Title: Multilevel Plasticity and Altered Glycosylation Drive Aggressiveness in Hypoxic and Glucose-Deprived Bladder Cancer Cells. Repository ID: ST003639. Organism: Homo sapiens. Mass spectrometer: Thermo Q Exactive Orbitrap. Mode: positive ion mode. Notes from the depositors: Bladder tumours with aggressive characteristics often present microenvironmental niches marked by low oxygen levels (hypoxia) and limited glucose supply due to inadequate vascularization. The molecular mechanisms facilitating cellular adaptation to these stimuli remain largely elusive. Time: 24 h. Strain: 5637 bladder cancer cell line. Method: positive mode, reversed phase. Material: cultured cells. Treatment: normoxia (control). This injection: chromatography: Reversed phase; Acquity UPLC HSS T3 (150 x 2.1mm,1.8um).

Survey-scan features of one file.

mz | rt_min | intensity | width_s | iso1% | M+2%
562.5567 | 11.39 | 7.2e4 | 271 | - | -
123.0808 | 11.39 | 5.9e4 | 84 | - | -
476.4252 | 11.42 | 1.1e5 | 314 | - | -
553.4988 | 11.42 | 6.3e4 | 41 | - | -
174.1356 | 11.42 | 5.3e4 | 67 | - | -
124.0760 | 11.42 | 4.7e4 | 8 | - | -
86.0970 | 11.44 | 5.0e4 | 13 | - | -
758.2194 | 11.46 | 8.0e4 | 297 | - | -
111.1172 | 11.46 | 4.3e4 | 15 | - | -
90.0749 | 11.48 | 5.3e4 | 9 | - | -
90.0919 | 11.48 | 5.3e4 | 75 | - | -
612.5022 | 11.48 | 5.2e4 | 5 | - | -
635.5196 | 11.51 | 8.2e4 | 308 | - | -
536.5487 | 11.51 | 5.7e4 | 91 | - | -
615.5148 | 11.51 | 5.7e4 | 23 | - | -
429.3724 | 11.53 | 2.2e5 | 12 | 41 | -
630.5265 | 11.53 | 1.1e5 | 306 | - | -
447.3469 | 11.53 | 1.1e5 | 17 | - | -
458.4718 | 11.53 | 1.0e5 | 197 | - | -
250.9876 | 11.53 | 8.8e4 | 29 | - | -
556.5133 | 11.53 | 8.3e4 | 92 | - | -
870.5756 | 11.53 | 8.1e4 | 11 | - | -
174.0909 | 11.53 | 7.5e4 | 39 | - | -
622.5068 | 11.53 | 6.4e4 | 40 | - | -
130.1196 | 11.53 | 5.1e4 | 39 | - | -
136.0376 | 11.55 | 3.6e5 | 5 | - | -
584.4935 | 11.55 | 3.3e5 | 305 | - | -
746.5669 | 11.55 | 2.6e5 | 288 | 51 | -
136.0076 | 11.55 | 1.6e5 | 12 | - | -
534.5323 | 11.55 | 7.9e4 | 304 | - | -
589.4992 | 11.55 | 6.0e4 | 27 | - | -
720.5866 | 11.55 | 5.7e4 | 28 | - | -
228.2321 | 11.55 | 5.0e4 | 17 | - | -
249.1847 | 11.57 | 1.4e5 | 7 | - | -
356.2793 | 11.57 | 1.1e5 | 8 | - | -
190.9572 | 11.57 | 7.9e4 | 247 | - | -
577.4990 | 11.60 | 7.1e4 | 62 | - | -
744.5516 | 11.60 | 5.0e4 | 8 | - | -
646.5567 | 11.60 | 4.1e4 | 5 | - | -
444.4045 | 11.62 | 2.3e5 | 12 | 33 | -
572.5425 | 11.62 | 1.5e5 | 309 | - | -
613.5362 | 11.62 | 9.7e4 | 305 | - | -
245.1358 | 11.62 | 7.5e4 | 16 | - | -
549.4288 | 11.62 | 6.7e4 | 9 | - | -
196.1261 | 11.62 | 5.8e4 | 30 | - | -
619.5287 | 11.62 | 5.6e4 | 12 | - | -
175.0814 | 11.62 | 4.6e4 | 12 | - | -
117.1364 | 11.62 | 4.3e4 | 12 | - | -
594.4775 | 11.64 | 8.4e4 | 305 | - | -
568.4792 | 11.64 | 7.4e4 | 7 | - | -
166.0486 | 11.64 | 6.0e4 | 68 | - | -
150.0433 | 11.64 | 5.9e4 | 13 | - | -
812.6117 | 11.64 | 5.7e4 | 82 | - | -
649.5353 | 11.64 | 5.5e4 | 17 | - | -
143.1064 | 11.66 | 5.0e4 | 17 | - | -
647.5188 | 11.66 | 4.6e4 | 11 | - | -
336.3257 | 11.68 | 1.6e5 | 5 | - | -
136.0087 | 11.68 | 7.1e4 | 24 | - | -
109.0845 | 11.68 | 6.9e4 | 130 | - | -
514.4411 | 11.68 | 5.2e4 | 20 | - | -
155.1067 | 11.68 | 4.5e4 | 9 | - | -
137.1069 | 11.71 | 6.2e4 | 25 | - | -
686.1787 | 11.73 | 7.3e4 | 20 | - | -
90.0749 | 11.73 | 4.0e4 | 9 | - | -
151.0965 | 11.75 | 2.5e5 | 403 | - | -
291.2528 | 11.75 | 6.2e4 | 52 | - | -
171.0991 | 11.75 | 5.2e4 | 62 | - | -
150.0322 | 11.75 | 5.1e4 | 12 | - | -
377.2685 | 11.75 | 4.8e4 | 11 | - | -
136.0039 | 11.77 | 2.4e5 | 8 | - | -
254.2112 | 11.77 | 9.1e4 | 5 | - | -
256.2268 | 11.77 | 7.2e4 | 7 | - | -
129.1105 | 11.77 | 4.4e4 | 28 | - | -
136.0346 | 11.80 | 7.4e4 | 12 | - | -
910.2343 | 11.80 | 5.7e4 | 34 | - | -
497.4900 | 11.80 | 5.3e4 | 36 | - | -
687.1799 | 11.80 | 5.1e4 | 11 | - | -
175.0813 | 11.80 | 4.7e4 | 9 | - | -
124.0761 | 11.80 | 4.1e4 | 13 | - | -
759.2196 | 11.82 | 6.3e4 | 92 | - | -
193.1587 | 11.82 | 5.2e4 | 20 | - | -
560.5475 | 11.84 | 7.1e4 | 63 | - | -
150.0434 | 11.84 | 6.3e4 | 35 | - | -
136.0385 | 11.86 | 2.6e5 | 19 | - | -
744.5521 | 11.86 | 5.0e4 | 11 | - | -
512.4937 | 11.89 | 8.6e4 | 227 | - | -
590.5415 | 11.89 | 6.0e4 | 50 | - | -
440.4247 | 11.89 | 5.0e4 | 16 | - | -
188.9577 | 11.91 | 8.6e4 | 254 | - | -
763.5918 | 11.91 | 7.5e4 | 48 | - | -
491.4443 | 11.91 | 4.2e4 | 12 | - | -
98.0718 | 11.93 | 3.3e5 | 347 | - | -
625.5365 | 11.93 | 9.0e4 | 309 | - | -
649.5347 | 11.93 | 4.6e4 | 15 | - | -
440.3521 | 11.95 | 9.1e4 | 8 | - | -
485.4910 | 11.95 | 6.2e4 | 29 | - | -
139.0746 | 11.95 | 6.1e4 | 75 | - | -
498.4098 | 11.95 | 4.2e4 | 16 | - | -
256.2269 | 11.98 | 8.6e4 | 7 | - | -
151.0368 | 11.98 | 5.9e4 | 183 | - | -
